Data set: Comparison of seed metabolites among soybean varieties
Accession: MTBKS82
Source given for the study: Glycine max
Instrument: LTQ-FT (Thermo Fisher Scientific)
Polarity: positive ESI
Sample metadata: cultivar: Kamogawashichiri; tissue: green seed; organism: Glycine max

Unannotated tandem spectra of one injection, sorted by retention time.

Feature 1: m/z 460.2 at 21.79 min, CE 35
strong (>30%): 313.2
medium (5-30%): 314.2
weak (<5%): 442.2

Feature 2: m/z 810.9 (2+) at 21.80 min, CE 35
strong (>30%): 679.8 680.5 736.7
medium (5-30%): 666.1 722.6 727.9 737.6 788.1 793.2 1065.5 1164.6 1165.6 1221.6 1222.5

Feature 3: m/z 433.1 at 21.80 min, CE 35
strong (>30%): 271.1
medium (5-30%): 272.2

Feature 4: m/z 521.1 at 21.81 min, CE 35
strong (>30%): 273.2 315.2 485.1 503.0
medium (5-30%): 195.0 297.2 339.1 381.1 383.3 486.1 504.2

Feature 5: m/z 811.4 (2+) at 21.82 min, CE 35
strong (>30%): 736.7
medium (5-30%): 665.8 666.7 679.8 680.6 722.4 723.1 737.7 788.2 793.2 1065.6 1164.6 1165.6 1221.5

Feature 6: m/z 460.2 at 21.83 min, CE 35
strong (>30%): 313.2
medium (5-30%): 314.3 442.3

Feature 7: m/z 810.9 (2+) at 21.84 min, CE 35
strong (>30%): 679.8 680.6 736.6
medium (5-30%): 665.9 666.6 722.7 737.6 788.0 788.6 793.3 1065.5 1164.6 1165.6 1221.5

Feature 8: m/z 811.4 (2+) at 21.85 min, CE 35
strong (>30%): 680.1 736.6
medium (5-30%): 665.8 666.6 681.1 722.6 737.6 788.1 793.7 1066.6 1164.6 1165.6 1221.6 1222.7

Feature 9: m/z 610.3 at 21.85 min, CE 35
strong (>30%): 397.3 448.3
medium (5-30%): 195.1 236.2 365.2 366.3 368.3 396.6 398.3 436.3 449.3 577.3 578.4
weak (<5%): 450.3

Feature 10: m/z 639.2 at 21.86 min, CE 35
strong (>30%): 207.1
medium (5-30%): 415.1 423.1 441.0 546.3 607.2 621.1 622.3
weak (<5%): 192.1 396.9 475.2

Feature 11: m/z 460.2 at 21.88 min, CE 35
strong (>30%): 313.3
medium (5-30%): 314.4 442.2

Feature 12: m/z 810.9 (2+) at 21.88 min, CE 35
strong (>30%): 680.1 722.7 736.3 737.1 788.1 1164.5
medium (5-30%): 666.3 681.1 738.0 793.2 1065.5 1165.5 1221.6 1222.5

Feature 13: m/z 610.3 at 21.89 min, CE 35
strong (>30%): 397.3 448.2
medium (5-30%): 195.2 236.1 365.3 368.2 398.3 436.3 449.3 577.3 578.4
weak (<5%): 450.4

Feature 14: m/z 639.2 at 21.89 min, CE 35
strong (>30%): 207.2
medium (5-30%): 415.0 607.2 608.4 621.1
weak (<5%): 441.0

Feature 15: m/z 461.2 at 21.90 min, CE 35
strong (>30%): 313.2
medium (5-30%): 314.2 331.1 442.3
weak (<5%): 315.3

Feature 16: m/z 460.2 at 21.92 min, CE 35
strong (>30%): 313.2
medium (5-30%): 314.2 331.1 442.2

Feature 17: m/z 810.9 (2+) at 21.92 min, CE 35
strong (>30%): 680.1 736.7
medium (5-30%): 665.8 666.6 681.1 722.7 737.7 788.2 793.7 1065.6 1164.6 1165.6 1221.7 1222.6

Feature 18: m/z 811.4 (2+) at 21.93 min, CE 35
strong (>30%): 680.1 736.4 737.2
medium (5-30%): 666.1 681.1 722.6 727.6 788.2 793.3 1065.6 1164.6 1165.6 1221.7 1222.7

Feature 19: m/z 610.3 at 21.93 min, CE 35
strong (>30%): 397.2 448.3
medium (5-30%): 195.2 236.2 365.2 366.4 368.2 398.3 436.2 449.3 577.3 578.3

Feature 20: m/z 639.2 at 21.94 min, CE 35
strong (>30%): 207.1 621.1
medium (5-30%): 181.1 219.2 397.2 415.0 441.0 467.2 607.5
weak (<5%): 499.4 622.2

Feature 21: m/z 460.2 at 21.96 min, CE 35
strong (>30%): 313.2
medium (5-30%): 314.3 331.1 442.2

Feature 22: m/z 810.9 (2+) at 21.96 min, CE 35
strong (>30%): 680.1 736.6
medium (5-30%): 665.8 666.5 681.1 722.7 727.6 737.6 787.9 788.8 1065.5 1164.6 1165.6 1221.6

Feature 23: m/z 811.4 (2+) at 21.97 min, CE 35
strong (>30%): 680.1 736.7
medium (5-30%): 666.2 681.1 722.6 737.7 788.0 788.6 793.2 794.2 1065.6 1164.6 1165.6 1221.6

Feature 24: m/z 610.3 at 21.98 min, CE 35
strong (>30%): 397.3 448.3
medium (5-30%): 195.1 236.2 365.3 368.3 395.2 396.5 398.3 436.3 449.3 577.3 578.5
weak (<5%): 366.4

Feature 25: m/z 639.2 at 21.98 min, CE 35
strong (>30%): 207.1 219.2 621.0
medium (5-30%): 236.8 415.1 427.2 428.4 441.0 481.4 483.1 499.3 585.1 607.3 619.3

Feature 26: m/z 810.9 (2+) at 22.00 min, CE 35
strong (>30%): 679.9 680.6 736.3 737.1 1164.5
medium (5-30%): 665.9 666.5 722.4 723.1 788.1 793.2 1065.5 1165.6 1221.5

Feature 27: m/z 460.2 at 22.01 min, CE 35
strong (>30%): 313.3
medium (5-30%): 314.3 442.2
weak (<5%): 331.1

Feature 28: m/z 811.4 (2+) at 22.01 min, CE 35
strong (>30%): 680.1 736.7
medium (5-30%): 666.1 681.1 722.7 727.8 737.6 788.2 793.4 1065.5 1164.6 1165.5 1221.6
weak (<5%): 1222.6

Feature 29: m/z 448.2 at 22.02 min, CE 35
strong (>30%): 301.2
medium (5-30%): 287.1 302.3 319.2

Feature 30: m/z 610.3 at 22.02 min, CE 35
strong (>30%): 397.2 448.2
medium (5-30%): 195.1 236.2 365.3 366.4 368.3 398.3 436.3 449.3 577.3 578.3
weak (<5%): 450.2

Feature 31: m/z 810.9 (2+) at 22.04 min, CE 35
strong (>30%): 680.1 736.4 737.1 1164.6
medium (5-30%): 666.2 681.1 722.5 723.3 727.7 787.9 793.2 1065.6 1165.6 1221.6

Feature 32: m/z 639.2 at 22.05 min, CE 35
strong (>30%): 207.2 415.0 621.0
medium (5-30%): 181.2 427.4 441.1 607.5
weak (<5%): 383.4 405.7 613.2

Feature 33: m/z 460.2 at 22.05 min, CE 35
strong (>30%): 313.2
medium (5-30%): 314.2 331.1 442.2

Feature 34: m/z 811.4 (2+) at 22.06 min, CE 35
strong (>30%): 679.9 680.6 736.4 737.1 1164.5
medium (5-30%): 666.1 722.5 723.1 738.0 788.2 793.1 1065.5 1165.6 1221.6

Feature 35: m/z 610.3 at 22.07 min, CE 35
strong (>30%): 397.3 448.3
medium (5-30%): 195.2 236.2 365.3 368.3 396.6 398.2 436.3 449.3 577.3 578.4
weak (<5%): 437.3 450.3

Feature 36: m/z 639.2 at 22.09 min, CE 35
strong (>30%): 207.2 415.0 621.0
medium (5-30%): 181.1 397.3 441.0 607.4
weak (<5%): 423.1 621.9

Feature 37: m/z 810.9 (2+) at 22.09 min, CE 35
strong (>30%): 680.1 736.4 737.1 1164.6
medium (5-30%): 666.2 681.0 722.7 738.0 788.2 793.7 1065.5 1165.6 1221.7 1222.6

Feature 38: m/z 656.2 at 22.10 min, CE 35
strong (>30%): 207.2 415.0 621.0
medium (5-30%): 199.4 219.0 329.4 397.0 454.5 557.1 589.3 608.4 636.3 637.2 638.4

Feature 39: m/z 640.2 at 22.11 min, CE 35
strong (>30%): 207.2 621.0
medium (5-30%): 181.1 208.1 396.9 415.0 441.0 607.3 613.3 622.0 623.3

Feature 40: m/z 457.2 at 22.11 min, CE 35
strong (>30%): 191.2 421.1 439.0
medium (5-30%): 133.2 209.2 403.1

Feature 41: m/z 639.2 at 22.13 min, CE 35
strong (>30%): 207.2 621.1
medium (5-30%): 181.1 397.2 415.0 440.9 607.4 608.4

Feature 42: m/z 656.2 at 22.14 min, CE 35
strong (>30%): 207.2 219.2 414.9 608.5 620.5 621.1 638.2 639.1
medium (5-30%): 225.3 236.4 353.2 397.3 432.9 443.1

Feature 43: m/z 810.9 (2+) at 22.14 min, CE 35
strong (>30%): 680.1 736.7
medium (5-30%): 665.9 666.6 681.1 722.8 737.6 788.2 793.2 1065.5 1066.4 1164.6 1165.6 1221.6

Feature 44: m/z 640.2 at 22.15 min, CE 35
strong (>30%): 207.1 621.0
medium (5-30%): 181.1 208.2 397.2 415.0 441.0 607.3 620.3 621.9 623.4
weak (<5%): 613.5

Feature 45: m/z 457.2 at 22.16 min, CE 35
strong (>30%): 191.2 439.1
medium (5-30%): 133.1 209.1 421.1 438.4
weak (<5%): 403.1 420.5

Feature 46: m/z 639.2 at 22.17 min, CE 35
strong (>30%): 207.2 621.1
medium (5-30%): 181.2 397.1 405.9 415.0 423.3 441.2 607.4
weak (<5%): 373.5

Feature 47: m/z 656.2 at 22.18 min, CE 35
strong (>30%): 207.0 415.0 608.4 620.5 621.2 638.5
medium (5-30%): 355.3 397.3 525.3 579.0 619.6 623.5 630.0 639.4

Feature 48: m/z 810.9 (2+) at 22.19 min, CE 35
strong (>30%): 680.1 736.7
medium (5-30%): 665.9 666.6 681.0 722.6 737.6 788.1 793.8 1065.6 1164.6 1165.6 1221.6 1222.6

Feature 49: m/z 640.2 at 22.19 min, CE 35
strong (>30%): 207.1 415.0 621.0
medium (5-30%): 181.1 208.1 397.2 416.1 441.1 595.7 606.7 613.4 620.4 622.0 623.4

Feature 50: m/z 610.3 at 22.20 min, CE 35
strong (>30%): 397.3 448.3
medium (5-30%): 195.1 236.1 365.3 368.3 396.6 398.3 436.2 449.3 577.3 578.3
weak (<5%): 366.2 450.2

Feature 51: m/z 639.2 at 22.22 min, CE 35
strong (>30%): 207.1 621.1
medium (5-30%): 181.1 194.7 372.2 397.1 414.9 427.4 440.3 441.1 607.3 608.4
weak (<5%): 414.1 463.3

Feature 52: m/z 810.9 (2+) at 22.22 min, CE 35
strong (>30%): 680.1 736.6
medium (5-30%): 666.2 681.1 722.6 737.5 787.9 788.6 793.2 1065.4 1164.6 1165.6 1221.6 1222.6

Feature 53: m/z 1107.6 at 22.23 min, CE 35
strong (>30%): 421.5 439.3 457.1 597.4 615.4
medium (5-30%): 381.5 455.3 571.3 579.5 633.0 651.1 841.3 859.3 977.2

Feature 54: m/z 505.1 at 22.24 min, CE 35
strong (>30%): 257.2
medium (5-30%): 255.1 258.2
weak (<5%): 385.1

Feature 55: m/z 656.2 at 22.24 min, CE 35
strong (>30%): 355.1 356.2 619.3 620.2
medium (5-30%): 195.2 353.2 354.2 375.3 397.1 608.6 609.4 621.0 637.4 638.7

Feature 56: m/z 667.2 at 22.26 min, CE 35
strong (>30%): 401.3 418.9 613.0 631.1 647.2 648.4 649.2
medium (5-30%): 383.3 411.4 443.1 527.1 539.3 586.9 616.3

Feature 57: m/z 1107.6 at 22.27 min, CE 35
strong (>30%): 421.5 439.3 457.4 597.5 615.4
medium (5-30%): 381.4 553.4 579.4 633.2 650.8 765.3 859.5 980.9 1078.8

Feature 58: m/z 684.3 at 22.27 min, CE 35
strong (>30%): 265.0 401.1 418.8
medium (5-30%): 205.1 217.1 235.2 330.3 369.2 383.1 385.2 613.2 630.9 648.6 649.3

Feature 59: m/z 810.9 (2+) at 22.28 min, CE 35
strong (>30%): 679.8 680.5 736.6
medium (5-30%): 665.9 666.6 722.6 728.3 737.6 788.2 1065.6 1164.6 1165.6 1221.7 1222.7

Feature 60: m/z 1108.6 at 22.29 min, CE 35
strong (>30%): 421.4 439.4 457.3 597.3 615.4 841.6
medium (5-30%): 422.6 571.5 589.1 598.4 616.7 632.8 634.0 1078.8

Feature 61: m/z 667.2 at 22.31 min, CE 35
strong (>30%): 369.2 401.2 587.3 613.2 631.2 647.2 648.4 649.1
medium (5-30%): 418.4 419.2 431.3 443.0 527.2 631.9

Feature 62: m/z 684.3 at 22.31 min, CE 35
strong (>30%): 265.1 401.1 418.8
medium (5-30%): 205.1 217.2 235.0 330.2 369.3 383.2 385.2 461.1 613.2 631.0 649.0

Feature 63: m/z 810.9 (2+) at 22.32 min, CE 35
strong (>30%): 680.0 736.6
medium (5-30%): 666.3 681.0 722.7 737.6 787.9 788.6 794.1 1065.6 1066.6 1164.5 1165.6 1221.7

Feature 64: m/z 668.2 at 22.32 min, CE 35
strong (>30%): 264.9 330.2 401.2 419.0 461.2 527.2 613.0 631.0 649.0
medium (5-30%): 383.2 485.4 587.2 614.0 632.3

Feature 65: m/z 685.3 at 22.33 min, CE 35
strong (>30%): 265.0 401.1 418.8
medium (5-30%): 205.2 217.2 235.0 266.0 369.2 383.1 402.1 419.9 613.2 631.1 649.1

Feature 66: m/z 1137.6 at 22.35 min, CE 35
strong (>30%): 439.3 457.3 615.4 1081.7
medium (5-30%): 421.4 579.3 597.4 633.2 777.3 794.9 975.1 1121.7
weak (<5%): 619.1

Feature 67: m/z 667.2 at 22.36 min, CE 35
strong (>30%): 400.9 417.2 418.8 443.1 461.2 535.9 613.0 615.1 617.2 631.2 638.2 647.2 648.3 649.0

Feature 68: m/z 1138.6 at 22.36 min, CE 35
strong (>30%): 439.2 457.3 615.2 1081.6 1082.7
medium (5-30%): 421.3 440.4 458.3 597.5 616.4 633.2 795.0 975.1 1121.7

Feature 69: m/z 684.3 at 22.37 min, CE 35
strong (>30%): 265.0 401.1 418.8
medium (5-30%): 205.2 217.2 235.0 330.2 369.2 383.2 385.3 402.1 403.0 630.8 649.2

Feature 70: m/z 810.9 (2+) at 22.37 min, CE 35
strong (>30%): 680.1 736.6
medium (5-30%): 665.8 666.5 681.1 722.5 723.2 737.5 788.0 789.0 1065.4 1164.6 1165.6 1221.6

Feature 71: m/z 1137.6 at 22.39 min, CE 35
strong (>30%): 457.4 615.4 1081.7 1121.7
medium (5-30%): 381.5 421.5 439.4 579.2 597.3 633.2 794.9 975.2
weak (<5%): 411.5 618.8

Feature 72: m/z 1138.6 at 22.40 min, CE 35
strong (>30%): 457.3 615.3 1081.6 1082.6 1121.7
medium (5-30%): 421.4 439.4 458.4 597.3 616.3 794.6 975.2 1010.6 1122.7

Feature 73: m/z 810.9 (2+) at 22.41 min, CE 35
strong (>30%): 666.1 680.1 722.6 736.4 737.0 788.1 1164.5
medium (5-30%): 680.9 738.1 793.7 1065.5 1066.6 1165.6 1221.6

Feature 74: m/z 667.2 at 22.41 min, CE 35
strong (>30%): 339.1 419.0 492.7 539.5 648.8
medium (5-30%): 340.3 401.3 402.5 527.2 568.2 613.3 615.6 633.5 636.5

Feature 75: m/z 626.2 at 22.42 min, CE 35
strong (>30%): 413.3 607.3 608.3
medium (5-30%): 381.3 395.4 412.6 414.3 415.2 450.3 590.1 591.0 593.3 606.6 609.4

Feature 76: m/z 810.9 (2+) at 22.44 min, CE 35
strong (>30%): 680.1 736.7
medium (5-30%): 665.8 666.6 681.1 722.6 737.6 787.8 788.6 793.1 1065.5 1164.6 1165.6 1221.7

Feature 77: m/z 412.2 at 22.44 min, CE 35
strong (>30%): 376.9 395.0
medium (5-30%): 359.0 394.3
weak (<5%): 344.1

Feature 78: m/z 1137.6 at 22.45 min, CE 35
strong (>30%): 1081.6 1121.6
medium (5-30%): 457.3 615.3 1010.6 1081.0
weak (<5%): 439.5

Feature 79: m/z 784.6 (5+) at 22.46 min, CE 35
strong (>30%): 955.6 956.4
medium (5-30%): 765.1 937.4 938.7 944.1 951.4 952.2

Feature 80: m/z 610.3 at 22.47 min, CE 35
strong (>30%): 397.3 448.2
medium (5-30%): 195.1 236.2 365.1 368.3 396.4 398.3 436.1 449.3 577.3 578.3
weak (<5%): 366.3 450.3

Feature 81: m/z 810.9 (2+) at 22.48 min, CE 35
strong (>30%): 680.1 736.7
medium (5-30%): 666.1 681.0 722.7 737.7 787.9 788.7 793.6 1065.6 1066.7 1164.6 1165.6 1221.5

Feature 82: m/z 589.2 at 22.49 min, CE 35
strong (>30%): 175.2 323.2 325.2
medium (5-30%): 201.2 255.2 291.2 311.2 324.2 326.3 341.0 523.1 541.2 559.2 571.2

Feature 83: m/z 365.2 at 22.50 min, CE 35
strong (>30%): 319.1 329.1
medium (5-30%): 301.1 330.0 347.1

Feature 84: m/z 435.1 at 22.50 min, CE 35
strong (>30%): 271.1 273.1 417.1
medium (5-30%): 272.1 315.2 339.1 399.2 418.1
weak (<5%): 381.0 389.3

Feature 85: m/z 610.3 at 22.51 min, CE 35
strong (>30%): 397.2 448.2
medium (5-30%): 195.2 236.2 365.2 368.3 398.3 436.2 449.3 577.3 578.3

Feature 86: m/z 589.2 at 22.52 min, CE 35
strong (>30%): 323.2 325.3
medium (5-30%): 175.1 201.2 291.2 311.3 324.2 326.4 341.1 559.2
weak (<5%): 523.3 541.3 571.1

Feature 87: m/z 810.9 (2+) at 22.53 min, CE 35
strong (>30%): 680.1 736.6
medium (5-30%): 666.1 681.0 722.4 737.6 787.9 788.6 793.5 994.4 1065.6 1164.6 1165.6 1221.7

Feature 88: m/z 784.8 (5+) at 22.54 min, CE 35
strong (>30%): 955.8 956.5
medium (5-30%): 764.6 765.2 919.4 943.6 944.3 949.1 952.3
weak (<5%): 938.2 951.5

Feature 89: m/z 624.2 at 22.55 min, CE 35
strong (>30%): 325.2 588.9 607.2
medium (5-30%): 323.3 341.2 395.3 413.4 590.1 593.2
weak (<5%): 381.4

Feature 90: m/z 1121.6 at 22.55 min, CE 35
strong (>30%): 1065.7
medium (5-30%): 421.5 439.4 457.2 615.3 666.4 975.3 980.9 994.7 1037.8 1102.6 1103.7 1105.8
weak (<5%): 667.4

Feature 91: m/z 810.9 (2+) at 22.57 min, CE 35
strong (>30%): 680.0 736.6
medium (5-30%): 666.1 681.0 722.7 737.6 787.9 788.6 793.3 994.5 1065.5 1164.6 1165.6 1221.7
